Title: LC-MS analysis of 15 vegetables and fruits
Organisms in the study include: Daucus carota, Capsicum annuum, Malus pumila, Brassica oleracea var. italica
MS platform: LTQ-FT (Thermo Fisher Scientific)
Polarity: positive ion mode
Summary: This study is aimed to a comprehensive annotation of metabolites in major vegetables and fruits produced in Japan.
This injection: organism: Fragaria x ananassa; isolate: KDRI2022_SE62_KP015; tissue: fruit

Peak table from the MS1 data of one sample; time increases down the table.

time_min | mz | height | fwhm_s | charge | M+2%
0.58 | 967.425 | 1.3e3 | 32 | - | -
0.58 | 847.075 | 1.1e3 | 42 | - | -
0.84 | 959.686 | 1.5e3 | 42 | - | -
1.11 | 967.411 | 1.5e3 | 27 | - | -
1.19 | 841.121 | 9.3e2 | 22 | - | -
1.48 | 846.068 | 1.2e3 | 37 | - | -
1.66 | 751.777 | 9.6e2 | 21 | - | -
1.73 | 962.239 | 1.6e3 | 17 | - | -
2.13 | 751.774 | 1.1e3 | 23 | - | -
2.18 | 959.670 | 1.5e3 | 27 | - | -
2.30 | 962.249 | 2.0e3 | 21 | - | -
2.36 | 967.419 | 1.5e3 | 159 | - | -
2.36 | 959.683 | 1.3e3 | 15 | - | -
2.39 | 748.645 | 2.1e3 | 48 | - | -
2.42 | 847.074 | 1.2e3 | 55 | - | -
2.50 | 846.073 | 1.3e3 | 119 | - | -
2.61 | 839.169 | 1.1e3 | 17 | - | -
2.73 | 748.647 | 2.0e3 | 13 | - | -
2.76 | 750.207 | 2.7e3 | 100 | - | -
2.79 | 1120.608 | 9.9e2 | 20 | - | -
3.00 | 749.425 | 8.3e2 | 77 | - | -
3.10 | 843.100 | 2.4e3 | 129 | - | -
3.10 | 562.954 | 1.3e3 | 118 | - | -
3.19 | 1120.635 | 1.2e3 | 21 | - | -
3.24 | 964.828 | 2.0e3 | 62 | - | -
3.62 | 745.547 | 8.2e2 | 23 | - | -
3.90 | 750.207 | 2.7e3 | 74 | - | -
3.90 | 748.646 | 2.3e3 | 88 | - | -
3.93 | 962.248 | 1.8e3 | 57 | - | -
3.93 | 562.075 | 7.4e2 | 15 | - | -
3.96 | 614.288 | 2.1e3 | 21 | - | -
3.96 | 839.167 | 1.2e3 | 50 | - | -
3.99 | 847.064 | 1.4e3 | 87 | - | -
4.02 | 611.600 | 8.2e2 | 29 | - | -
4.10 | 611.612 | 1.0e3 | 14 | - | -
4.32 | 959.684 | 1.3e3 | 77 | - | -
4.37 | 967.431 | 1.6e3 | 40 | - | -
4.37 | 610.569 | 1.5e3 | 90 | - | -
4.41 | 751.776 | 1.0e3 | 40 | - | -
4.50 | 751.767 | 1.0e3 | 15 | - | -
